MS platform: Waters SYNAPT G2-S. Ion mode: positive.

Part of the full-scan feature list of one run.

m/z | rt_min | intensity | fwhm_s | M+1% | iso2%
323.196 | 19.17 | 1.5e3 | 160 | 36 | -
240.232 | 19.56 | 7.9e3 | 319 | 20 | -
780.154 | 19.64 | 1.6e3 | 32 | - | -
192.138 | 19.84 | 1.6e3 | 229 | - | -
705.129 | 19.90 | 2.4e3 | 135 | - | -
343.297 | 20.26 | 1.4e3 | 74 | - | -
752.233 | 20.74 | 2.9e3 | 340 | - | -
341.019 | 20.74 | 1.2e3 | 29 | - | -
541.260 | 21.75 | 1.6e3 | 102 | 26 | -
701.404 | 22.03 | 1.3e3 | 78 | - | -
843.673 | 22.29 | 1.7e3 | 61 | - | -
829.658 | 22.57 | 1.3e3 | 81 | - | -
124.025 | 22.85 | 2.0e3 | 139 | - | -
780.147 | 22.91 | 2.1e3 | 103 | - | -
701.415 | 22.99 | 1.5e3 | 98 | - | -
497.228 | 23.19 | 1.3e3 | 37 | - | -
815.638 | 23.61 | 1.6e3 | 57 | - | -
782.150 | 23.73 | 1.3e3 | 32 | - | -
664.462 | 24.09 | 1.6e3 | 32 | - | -
